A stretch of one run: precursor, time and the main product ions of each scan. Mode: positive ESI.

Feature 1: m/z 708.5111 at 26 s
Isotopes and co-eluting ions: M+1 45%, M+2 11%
mz 46.067, y 8; mz 551.338, y 15; mz 607.385, y 44; mz 663.466, y 100; mz 708.516, y 16

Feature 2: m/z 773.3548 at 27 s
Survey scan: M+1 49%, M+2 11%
mz 111.050, y 4; mz 219.166, y 1; mz 219.191, y 1; mz 473.053, y 1; mz 473.078, y 3
mz 473.099, y 1; mz 551.309, y 1; mz 607.374, y 1; mz 607.412, y 4; mz 663.433, y 4
mz 663.469, y 3; mz 708.527, y 3; mz 770.929, y 1; mz 773.346, y 100

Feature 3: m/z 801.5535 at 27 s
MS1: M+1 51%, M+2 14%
mz 219.175, y 100

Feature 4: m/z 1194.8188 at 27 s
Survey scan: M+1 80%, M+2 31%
mz 219.179, y 14; mz 675.347, y 1; mz 731.444, y 1; mz 785.342, y 1; mz 785.378, y 1
mz 841.413, y 2; mz 897.463, y 2; mz 897.497, y 1; mz 897.534, y 1; mz 899.565, y 1
mz 953.514, y 2; mz 953.549, y 2; mz 953.588, y 1; mz 1194.835, y 100

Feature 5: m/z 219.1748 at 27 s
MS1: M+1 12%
mz 69.071, y 5; mz 81.073, y 4; mz 91.056, y 5; mz 93.069, y 6; mz 105.073, y 9
mz 119.090, y 21; mz 121.105, y 19; mz 133.104, y 19; mz 161.133, y 8; mz 170.108, y 4
mz 175.154, y 6; mz 187.114, y 7; mz 203.150, y 100; mz 219.179, y 54

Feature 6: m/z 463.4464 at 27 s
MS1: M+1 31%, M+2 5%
mz 133.104, y 1; mz 161.135, y 1; mz 203.134, y 1; mz 203.146, y 2; mz 219.175, y 2
mz 341.008, y 1; mz 342.008, y 1; mz 342.032, y 1; mz 407.366, y 1; mz 407.395, y 1
mz 463.451, y 100

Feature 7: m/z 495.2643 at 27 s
mz 57.074, y 4; mz 327.041, y 4; mz 327.079, y 25; mz 383.147, y 49; mz 439.203, y 100
mz 463.438, y 10

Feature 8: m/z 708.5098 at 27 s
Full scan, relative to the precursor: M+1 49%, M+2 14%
mz 46.063, y 6; mz 551.322, y 6; mz 607.385, y 32; mz 663.458, y 100; mz 708.512, y 12

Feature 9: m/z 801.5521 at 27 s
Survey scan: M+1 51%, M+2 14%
mz 219.175, y 100

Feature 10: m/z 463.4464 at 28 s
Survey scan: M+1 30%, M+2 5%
mz 73.047, y 1; mz 341.016, y 1; mz 342.021, y 1; mz 407.380, y 2; mz 463.447, y 100

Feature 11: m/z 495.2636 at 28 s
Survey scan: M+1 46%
mz 57.068, y 4; mz 227.067, y 4; mz 327.079, y 18; mz 361.197, y 24; mz 383.139, y 48
mz 417.261, y 12; mz 439.194, y 78; mz 495.271, y 100

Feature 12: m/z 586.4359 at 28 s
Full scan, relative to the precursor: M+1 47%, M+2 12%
mz 418.247, y 6; mz 474.310, y 77; mz 530.365, y 100; mz 586.433, y 65

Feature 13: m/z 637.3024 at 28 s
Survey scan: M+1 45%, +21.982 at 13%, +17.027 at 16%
mz 525.177, y 12; mz 581.244, y 100; mz 637.306, y 81

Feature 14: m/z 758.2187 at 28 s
mz 147.058, y 8; mz 207.038, y 6; mz 221.089, y 28; mz 281.055, y 100; mz 295.102, y 15
mz 341.021, y 24; mz 355.072, y 30; mz 369.123, y 8; mz 415.028, y 19; mz 429.090, y 92
mz 489.048, y 5; mz 503.104, y 87; mz 685.438, y 8; mz 758.216, y 77

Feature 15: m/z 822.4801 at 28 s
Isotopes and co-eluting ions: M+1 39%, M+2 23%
mz 429.073, y 1; mz 503.091, y 1; mz 604.324, y 1; mz 686.483, y 1; mz 758.189, y 1
mz 758.235, y 1; mz 819.888, y 1; mz 819.940, y 2; mz 819.972, y 1; mz 820.069, y 1
mz 822.473, y 100

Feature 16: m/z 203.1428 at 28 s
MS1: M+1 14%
mz 41.042, y 67; mz 43.021, y 67; mz 81.073, y 67; mz 93.071, y 67; mz 105.064, y 67
mz 105.076, y 67; mz 107.048, y 67; mz 107.060, y 67; mz 107.085, y 67; mz 119.086, y 100
mz 121.064, y 100; mz 121.105, y 100; mz 160.086, y 100; mz 161.107, y 100

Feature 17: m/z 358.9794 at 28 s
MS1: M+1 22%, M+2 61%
mz 59.989, y 6; mz 72.082, y 3; mz 88.022, y 27; mz 116.052, y 100; mz 211.958, y 9
mz 239.964, y 6

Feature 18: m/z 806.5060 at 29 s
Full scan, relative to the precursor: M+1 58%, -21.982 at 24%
mz 219.177, y 2; mz 219.183, y 1; mz 220.174, y 3; mz 221.174, y 1; mz 370.177, y 1
mz 525.184, y 2; mz 581.244, y 3; mz 637.274, y 2; mz 637.299, y 3; mz 637.338, y 3
mz 637.359, y 1; mz 637.494, y 1; mz 803.984, y 2; mz 806.496, y 100

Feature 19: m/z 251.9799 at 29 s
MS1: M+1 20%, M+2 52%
mz 59.990, y 14; mz 72.078, y 9; mz 88.021, y 64; mz 114.030, y 5; mz 114.039, y 5
mz 116.052, y 100; mz 134.002, y 21; mz 148.024, y 54; mz 149.942, y 6; mz 162.007, y 10
mz 177.973, y 36; mz 209.941, y 8; mz 210.957, y 44; mz 238.955, y 6

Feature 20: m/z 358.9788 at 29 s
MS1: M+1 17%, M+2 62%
mz 59.991, y 9; mz 88.022, y 30; mz 116.054, y 100; mz 211.964, y 12; mz 239.964, y 7
mz 358.975, y 9

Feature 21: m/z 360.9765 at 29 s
mz 59.993, y 8; mz 72.078, y 5; mz 88.019, y 29; mz 116.054, y 100; mz 118.050, y 8
mz 213.959, y 7; mz 241.965, y 7; mz 360.980, y 12

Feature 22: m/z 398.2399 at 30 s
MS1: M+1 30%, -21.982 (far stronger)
mz 376.250, y 4; mz 398.240, y 100

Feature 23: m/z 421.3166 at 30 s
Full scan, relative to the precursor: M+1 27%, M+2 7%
mz 376.261, y 100

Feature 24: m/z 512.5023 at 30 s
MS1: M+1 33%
mz 89.063, y 1; mz 133.087, y 1; mz 133.099, y 1; mz 228.231, y 1; mz 256.264, y 19
mz 274.269, y 1; mz 283.259, y 17; mz 510.885, y 1; mz 510.923, y 1; mz 512.496, y 100

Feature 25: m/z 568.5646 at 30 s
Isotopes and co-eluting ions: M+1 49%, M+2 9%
mz 256.262, y 1; mz 283.264, y 4; mz 284.294, y 6; mz 311.284, y 4; mz 312.318, y 5
mz 495.249, y 1; mz 512.245, y 1; mz 540.527, y 6; mz 551.335, y 1; mz 566.778, y 1
mz 566.798, y 1; mz 566.818, y 1; mz 568.559, y 100

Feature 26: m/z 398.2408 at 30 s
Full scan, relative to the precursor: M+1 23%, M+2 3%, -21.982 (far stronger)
mz 376.261, y 2; mz 398.243, y 100

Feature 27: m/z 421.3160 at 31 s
mz 376.258, y 100

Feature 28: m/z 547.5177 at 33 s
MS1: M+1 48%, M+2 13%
mz 45.030, y 4; mz 89.059, y 19; mz 89.067, y 13; mz 133.079, y 10; mz 210.184, y 100
mz 227.209, y 43; mz 291.231, y 6; mz 292.220, y 6; mz 292.236, y 8; mz 403.222, y 8
mz 404.244, y 6; mz 530.369, y 8; mz 530.505, y 14; mz 530.528, y 6

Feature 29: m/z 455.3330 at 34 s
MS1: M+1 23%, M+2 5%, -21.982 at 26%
mz 73.030, y 1; mz 89.063, y 2; mz 95.087, y 1; mz 133.092, y 1; mz 171.151, y 1
mz 221.137, y 1; mz 228.233, y 1; mz 437.412, y 1; mz 455.334, y 100

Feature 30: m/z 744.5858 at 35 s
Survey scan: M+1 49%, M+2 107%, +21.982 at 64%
mz 184.072, y 100; mz 603.533, y 5; mz 732.551, y 11; mz 744.584, y 88

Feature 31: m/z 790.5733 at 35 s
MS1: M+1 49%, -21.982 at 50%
mz 184.070, y 65; mz 649.507, y 8; mz 786.595, y 23; mz 790.577, y 100

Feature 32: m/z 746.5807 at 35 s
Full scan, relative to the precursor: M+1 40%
mz 184.074, y 97; mz 746.587, y 100

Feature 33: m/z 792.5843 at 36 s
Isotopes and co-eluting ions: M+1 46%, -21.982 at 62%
mz 184.072, y 72; mz 651.518, y 11; mz 774.558, y 3; mz 780.561, y 4; mz 792.577, y 100

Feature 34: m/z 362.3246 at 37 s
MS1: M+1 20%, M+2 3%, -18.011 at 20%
mz 70.065, y 4; mz 84.084, y 4; mz 88.076, y 6; mz 102.097, y 6; mz 132.094, y 4
mz 146.116, y 6; mz 212.242, y 4; mz 256.260, y 52; mz 270.279, y 6; mz 284.292, y 4
mz 300.288, y 100; mz 346.326, y 11

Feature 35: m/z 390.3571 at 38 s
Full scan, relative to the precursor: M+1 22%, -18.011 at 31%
mz 57.069, y 7; mz 71.089, y 5; mz 89.061, y 5; mz 132.102, y 5; mz 256.276, y 9
mz 274.288, y 5; mz 284.289, y 21; mz 292.287, y 5; mz 312.142, y 7; mz 316.287, y 7
mz 316.297, y 7; mz 328.325, y 49; mz 374.358, y 7; mz 390.358, y 100

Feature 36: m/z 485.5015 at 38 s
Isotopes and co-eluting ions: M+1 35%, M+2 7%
mz 133.099, y 9; mz 228.224, y 4; mz 228.237, y 5; mz 256.260, y 100; mz 485.500, y 13

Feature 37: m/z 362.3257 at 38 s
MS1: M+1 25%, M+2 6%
mz 70.063, y 4; mz 132.105, y 4; mz 146.117, y 7; mz 256.267, y 39; mz 300.291, y 98
mz 318.297, y 4; mz 344.320, y 4; mz 362.322, y 100

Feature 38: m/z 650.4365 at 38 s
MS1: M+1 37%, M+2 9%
mz 184.070, y 100; mz 650.428, y 70

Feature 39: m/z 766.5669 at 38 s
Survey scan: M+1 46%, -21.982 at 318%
mz 164.007, y 5; mz 164.015, y 2; mz 184.072, y 50; mz 189.173, y 2; mz 339.290, y 7
mz 339.314, y 2; mz 385.280, y 5; mz 623.564, y 5; mz 624.515, y 5; mz 625.513, y 42
mz 707.503, y 10; mz 707.533, y 5; mz 748.574, y 5; mz 766.570, y 100

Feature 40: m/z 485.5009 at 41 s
mz 91.050, y 9; mz 105.076, y 5; mz 133.099, y 100; mz 200.201, y 5; mz 256.265, y 63
mz 284.282, y 9; mz 284.294, y 5; mz 374.345, y 5

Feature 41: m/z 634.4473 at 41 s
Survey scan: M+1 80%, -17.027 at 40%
mz 89.055, y 33; mz 133.083, y 33; mz 177.108, y 33; mz 184.076, y 67; mz 247.209, y 33
mz 291.233, y 67; mz 335.254, y 33; mz 491.283, y 67; mz 491.295, y 33; mz 616.433, y 33
mz 617.397, y 67; mz 617.414, y 33; mz 617.446, y 100; mz 634.451, y 100

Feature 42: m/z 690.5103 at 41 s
mz 60.084, y 3; mz 62.060, y 3; mz 184.078, y 100; mz 185.078, y 10; mz 450.302, y 3
mz 549.457, y 10; mz 549.473, y 29; mz 672.524, y 3

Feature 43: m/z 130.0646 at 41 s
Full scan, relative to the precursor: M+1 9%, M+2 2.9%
mz 51.023, y 5; mz 77.039, y 100; mz 101.045, y 5; mz 102.047, y 10; mz 103.055, y 50
mz 128.044, y 13; mz 130.067, y 64

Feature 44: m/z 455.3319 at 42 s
mz 85.024, y 100; mz 212.236, y 100; mz 261.022, y 100

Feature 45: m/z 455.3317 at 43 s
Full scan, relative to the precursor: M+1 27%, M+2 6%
mz 270.209, y 100

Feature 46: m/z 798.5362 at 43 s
mz 134.077, y 67; mz 184.074, y 67; mz 739.451, y 100; mz 739.489, y 100

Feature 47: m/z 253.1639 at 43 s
mz 45.037, y 100; mz 57.069, y 33; mz 70.067, y 33; mz 87.039, y 33; mz 88.079, y 67
mz 89.055, y 67; mz 91.052, y 67; mz 95.088, y 33; mz 98.980, y 33; mz 102.087, y 33
mz 105.071, y 33; mz 116.052, y 67; mz 136.074, y 67; mz 246.237, y 100

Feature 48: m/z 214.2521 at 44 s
mz 43.055, y 33; mz 46.063, y 67; mz 55.052, y 67; mz 57.066, y 33; mz 67.050, y 67
mz 69.065, y 33; mz 80.044, y 33; mz 81.071, y 67; mz 82.070, y 33; mz 91.051, y 33
mz 95.084, y 100; mz 112.075, y 33; mz 119.084, y 67

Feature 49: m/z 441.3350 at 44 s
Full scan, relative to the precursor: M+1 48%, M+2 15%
mz 89.059, y 50; mz 101.042, y 100; mz 104.071, y 50; mz 120.080, y 50; mz 133.081, y 50
mz 157.064, y 100; mz 157.078, y 100; mz 256.276, y 50

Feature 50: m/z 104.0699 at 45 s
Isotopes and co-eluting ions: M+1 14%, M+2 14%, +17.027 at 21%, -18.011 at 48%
mz 44.051, y 100

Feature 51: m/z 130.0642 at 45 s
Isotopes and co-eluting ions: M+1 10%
mz 51.024, y 7; mz 72.044, y 4; mz 77.039, y 100; mz 101.040, y 4; mz 102.043, y 4
mz 103.053, y 67; mz 128.049, y 14

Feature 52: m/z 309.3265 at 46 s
mz 59.050, y 29; mz 83.086, y 14; mz 97.102, y 14; mz 109.102, y 14; mz 116.070, y 14
mz 120.083, y 14; mz 211.022, y 14; mz 264.098, y 14; mz 291.137, y 14; mz 309.326, y 100

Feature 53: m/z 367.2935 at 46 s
mz 70.063, y 12; mz 90.057, y 19; mz 91.058, y 21; mz 98.057, y 8; mz 114.033, y 27
mz 116.067, y 15; mz 160.045, y 100; mz 172.045, y 8; mz 200.036, y 8; mz 200.048, y 13
mz 202.032, y 31; mz 203.080, y 8; mz 217.068, y 77; mz 220.035, y 10

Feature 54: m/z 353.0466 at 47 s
mz 67.056, y 7; mz 81.066, y 7; mz 83.086, y 7; mz 89.059, y 7; mz 93.068, y 7
mz 95.087, y 7; mz 109.102, y 7; mz 135.109, y 7; mz 145.097, y 7; mz 154.130, y 7
mz 161.126, y 7; mz 271.074, y 20; mz 301.214, y 13; mz 353.050, y 100

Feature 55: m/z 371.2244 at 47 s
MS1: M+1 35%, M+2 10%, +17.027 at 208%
mz 45.031, y 80; mz 59.047, y 20; mz 73.042, y 20; mz 89.055, y 100; mz 111.042, y 40
mz 129.046, y 40; mz 133.081, y 40; mz 244.105, y 20; mz 267.004, y 40; mz 267.020, y 20
mz 271.063, y 20; mz 277.025, y 20; mz 281.046, y 20

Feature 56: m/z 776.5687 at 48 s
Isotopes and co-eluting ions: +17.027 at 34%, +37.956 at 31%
mz 133.079, y 50; mz 177.108, y 50; mz 184.072, y 75; mz 221.135, y 50; mz 301.280, y 50
mz 385.271, y 75; mz 387.299, y 50; mz 390.288, y 50; mz 392.284, y 50; mz 591.344, y 100
mz 591.371, y 50; mz 635.509, y 50; mz 759.525, y 75; mz 759.567, y 75

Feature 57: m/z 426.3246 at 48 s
mz 85.031, y 67; mz 89.055, y 33; mz 127.033, y 33; mz 133.088, y 67; mz 354.345, y 67
mz 367.279, y 100

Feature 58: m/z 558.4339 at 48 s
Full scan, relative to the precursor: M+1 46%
mz 256.256, y 100

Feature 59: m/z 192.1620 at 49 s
mz 41.041, y 50; mz 43.054, y 50; mz 44.053, y 50; mz 81.070, y 50; mz 91.056, y 100
mz 93.056, y 50; mz 98.096, y 100; mz 105.066, y 50; mz 106.063, y 50; mz 108.087, y 100
mz 121.086, y 100; mz 146.085, y 100; mz 149.086, y 100; mz 150.092, y 100

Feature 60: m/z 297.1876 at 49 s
mz 45.029, y 33; mz 57.068, y 33; mz 59.045, y 67; mz 59.985, y 33; mz 67.056, y 33
mz 72.075, y 33; mz 88.021, y 67; mz 89.064, y 67; mz 107.083, y 33; mz 116.048, y 100
mz 148.024, y 67; mz 256.253, y 67; mz 256.276, y 100; mz 265.014, y 67

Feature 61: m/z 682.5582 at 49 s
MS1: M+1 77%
mz 264.271, y 50; mz 357.375, y 33; mz 502.490, y 33; mz 504.514, y 17; mz 609.361, y 17
mz 665.426, y 17; mz 665.466, y 17; mz 665.491, y 17; mz 682.550, y 100

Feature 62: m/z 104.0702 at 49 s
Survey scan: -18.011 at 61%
mz 44.049, y 100

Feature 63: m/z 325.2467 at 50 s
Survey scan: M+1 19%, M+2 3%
mz 79.052, y 57; mz 91.059, y 43; mz 93.067, y 43; mz 93.075, y 57; mz 95.084, y 43
mz 131.088, y 100; mz 154.121, y 57; mz 161.096, y 57; mz 171.114, y 57; mz 213.169, y 57
mz 255.170, y 72; mz 273.181, y 72; mz 291.185, y 57; mz 291.205, y 57

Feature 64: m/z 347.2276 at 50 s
mz 88.071, y 18; mz 88.079, y 18; mz 89.076, y 18; mz 102.088, y 35; mz 109.101, y 18
mz 195.074, y 18; mz 212.097, y 18; mz 244.130, y 18; mz 244.151, y 18; mz 285.302, y 100
mz 299.313, y 35; mz 329.325, y 18

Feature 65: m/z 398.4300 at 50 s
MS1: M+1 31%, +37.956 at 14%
mz 149.026, y 100; mz 336.300, y 100

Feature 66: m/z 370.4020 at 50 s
mz 89.061, y 15; mz 91.056, y 8; mz 96.039, y 8; mz 109.105, y 8; mz 116.071, y 15
mz 117.084, y 8; mz 133.101, y 8; mz 147.110, y 8; mz 175.102, y 8; mz 189.159, y 8
mz 237.163, y 8; mz 335.121, y 8; mz 352.129, y 8; mz 370.408, y 100

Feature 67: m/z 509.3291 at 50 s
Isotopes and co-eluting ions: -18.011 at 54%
mz 134.080, y 30; mz 368.279, y 10; mz 376.245, y 50; mz 376.278, y 100

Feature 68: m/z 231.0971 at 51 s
mz 56.047, y 25; mz 57.031, y 25; mz 58.061, y 25; mz 69.042, y 100; mz 82.054, y 25
mz 83.063, y 50; mz 88.018, y 25; mz 95.029, y 50; mz 97.033, y 50; mz 97.044, y 50
mz 123.013, y 25; mz 125.036, y 100

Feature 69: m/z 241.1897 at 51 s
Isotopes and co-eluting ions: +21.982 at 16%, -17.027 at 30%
mz 55.016, y 67; mz 55.052, y 67; mz 67.057, y 67; mz 69.068, y 67; mz 69.073, y 100
mz 79.054, y 67; mz 81.067, y 67; mz 91.051, y 100; mz 95.091, y 100; mz 97.062, y 100
mz 111.082, y 67; mz 119.083, y 67; mz 129.066, y 67; mz 147.116, y 100

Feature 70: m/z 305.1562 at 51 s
mz 58.069, y 50; mz 88.074, y 50; mz 89.057, y 50; mz 91.048, y 100; mz 91.056, y 50
mz 92.054, y 50

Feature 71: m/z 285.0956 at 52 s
mz 45.029, y 50; mz 57.070, y 50; mz 71.087, y 50; mz 81.070, y 100; mz 89.061, y 100
mz 93.068, y 50; mz 116.099, y 50; mz 121.099, y 50; mz 133.092, y 50; mz 171.079, y 50
mz 214.097, y 100; mz 242.098, y 50; mz 267.089, y 50; mz 267.300, y 50

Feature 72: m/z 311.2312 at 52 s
mz 45.034, y 67; mz 67.052, y 67; mz 81.070, y 100; mz 89.063, y 67; mz 95.081, y 67
mz 95.087, y 67; mz 111.053, y 67; mz 119.081, y 67; mz 133.102, y 100; mz 135.113, y 67
mz 137.097, y 67; mz 147.079, y 67; mz 199.150, y 100; mz 209.114, y 100

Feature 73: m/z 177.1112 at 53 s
mz 45.037, y 100; mz 70.028, y 50; mz 80.049, y 100; mz 91.051, y 100; mz 98.979, y 50
mz 104.051, y 100; mz 117.057, y 50; mz 118.070, y 50; mz 131.054, y 50; mz 132.038, y 50

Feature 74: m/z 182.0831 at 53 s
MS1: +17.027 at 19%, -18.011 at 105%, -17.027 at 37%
mz 41.039, y 4; mz 45.031, y 9; mz 53.039, y 7; mz 65.038, y 7; mz 67.052, y 29
mz 77.036, y 4; mz 80.052, y 7; mz 91.054, y 9; mz 94.064, y 100; mz 95.048, y 7
mz 106.063, y 26; mz 119.048, y 7; mz 122.059, y 44; mz 150.056, y 99

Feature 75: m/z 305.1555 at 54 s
mz 58.068, y 15; mz 88.072, y 5; mz 91.046, y 5; mz 91.051, y 15; mz 92.057, y 5
mz 107.083, y 5; mz 107.093, y 10; mz 213.228, y 5; mz 213.247, y 5; mz 287.290, y 5
mz 305.154, y 100

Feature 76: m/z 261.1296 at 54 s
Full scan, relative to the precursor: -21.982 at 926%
mz 56.049, y 7; mz 67.054, y 7; mz 70.065, y 20; mz 70.069, y 7; mz 93.076, y 7
mz 107.048, y 7; mz 108.048, y 7; mz 109.102, y 7; mz 130.065, y 7; mz 141.001, y 7
mz 141.064, y 13; mz 141.074, y 13; mz 146.067, y 7; mz 261.131, y 100

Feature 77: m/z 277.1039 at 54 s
mz 69.068, y 50; mz 70.065, y 50; mz 71.062, y 50; mz 71.081, y 50; mz 79.048, y 50
mz 81.071, y 50; mz 85.096, y 50; mz 88.076, y 50; mz 89.072, y 50; mz 90.079, y 50
mz 93.064, y 50; mz 102.090, y 50; mz 103.092, y 50; mz 235.167, y 100

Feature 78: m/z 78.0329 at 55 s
mz 52.018, y 100

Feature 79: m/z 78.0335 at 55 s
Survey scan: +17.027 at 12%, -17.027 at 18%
mz 52.022, y 100

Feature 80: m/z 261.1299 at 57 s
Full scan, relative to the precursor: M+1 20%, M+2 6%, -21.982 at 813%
mz 67.050, y 5; mz 70.064, y 5; mz 81.065, y 5; mz 91.050, y 5; mz 98.980, y 5
mz 107.082, y 5; mz 121.028, y 5; mz 136.058, y 5; mz 141.068, y 5; mz 147.059, y 5
mz 152.989, y 5; mz 156.060, y 5; mz 170.064, y 5; mz 261.131, y 100

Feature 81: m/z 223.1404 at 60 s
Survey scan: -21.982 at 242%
mz 45.030, y 100; mz 59.049, y 100; mz 149.020, y 100; mz 207.020, y 100

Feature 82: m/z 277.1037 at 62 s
mz 55.054, y 67; mz 57.067, y 33; mz 58.073, y 33; mz 70.065, y 33; mz 74.057, y 33
mz 88.071, y 33; mz 88.080, y 33; mz 91.081, y 33; mz 105.064, y 33; mz 107.086, y 100
mz 108.095, y 67; mz 121.096, y 33; mz 133.094, y 67; mz 235.167, y 100

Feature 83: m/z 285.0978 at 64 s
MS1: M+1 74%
mz 45.035, y 7; mz 89.056, y 9; mz 90.064, y 6; mz 146.085, y 4; mz 156.062, y 7
mz 156.078, y 4; mz 159.091, y 20; mz 171.092, y 23; mz 185.100, y 4; mz 186.105, y 15
mz 197.099, y 6; mz 214.097, y 100; mz 242.090, y 37; mz 268.098, y 8

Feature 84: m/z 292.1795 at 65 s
mz 56.050, y 33; mz 58.060, y 33; mz 70.066, y 33; mz 88.080, y 33; mz 95.080, y 33
mz 106.056, y 33; mz 106.063, y 67; mz 106.069, y 67; mz 120.085, y 33; mz 145.071, y 33
mz 160.115, y 67; mz 230.244, y 67; mz 244.257, y 100; mz 292.177, y 67

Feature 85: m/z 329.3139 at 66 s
mz 80.971, y 25; mz 89.060, y 50; mz 98.977, y 100; mz 124.036, y 50; mz 211.032, y 25
mz 212.042, y 25; mz 240.058, y 25; mz 241.048, y 50; mz 255.126, y 25; mz 269.028, y 25
mz 283.116, y 25; mz 302.115, y 25

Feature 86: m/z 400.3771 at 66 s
mz 85.026, y 16; mz 88.076, y 10; mz 133.079, y 5; mz 338.321, y 10; mz 338.344, y 21
mz 338.357, y 10; mz 340.345, y 10; mz 358.377, y 100; mz 364.331, y 5; mz 382.364, y 5

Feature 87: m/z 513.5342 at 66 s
mz 256.260, y 100; mz 256.274, y 60; mz 284.280, y 60; mz 284.297, y 80; mz 400.380, y 20

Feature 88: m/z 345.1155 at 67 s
mz 45.035, y 39; mz 46.037, y 10; mz 89.059, y 100; mz 90.044, y 5; mz 90.054, y 5
mz 90.070, y 25; mz 133.080, y 15; mz 134.093, y 25; mz 171.096, y 5; mz 177.110, y 5
mz 178.118, y 10; mz 198.063, y 5; mz 242.083, y 5; mz 270.090, y 5

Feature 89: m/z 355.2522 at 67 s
mz 109.029, y 5; mz 141.068, y 5; mz 153.002, y 11; mz 181.063, y 4; mz 197.056, y 9
mz 257.100, y 4; mz 261.022, y 100; mz 273.082, y 9; mz 274.100, y 8

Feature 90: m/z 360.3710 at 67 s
mz 58.067, y 3; mz 85.100, y 3; mz 88.078, y 3; mz 106.090, y 3; mz 107.083, y 3
mz 141.070, y 3; mz 261.004, y 3; mz 261.017, y 10; mz 261.031, y 10; mz 268.294, y 7
mz 273.096, y 3; mz 298.297, y 3; mz 342.378, y 7; mz 360.375, y 100

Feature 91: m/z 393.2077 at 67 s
mz 374.375, y 11; mz 376.240, y 33; mz 376.251, y 33; mz 393.212, y 100

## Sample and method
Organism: Homo sapiens
Acquired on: ABI Sciex 6600 TripleTOF
Genotype: circLARP2 knockout
Material: Cultured cells
Strain: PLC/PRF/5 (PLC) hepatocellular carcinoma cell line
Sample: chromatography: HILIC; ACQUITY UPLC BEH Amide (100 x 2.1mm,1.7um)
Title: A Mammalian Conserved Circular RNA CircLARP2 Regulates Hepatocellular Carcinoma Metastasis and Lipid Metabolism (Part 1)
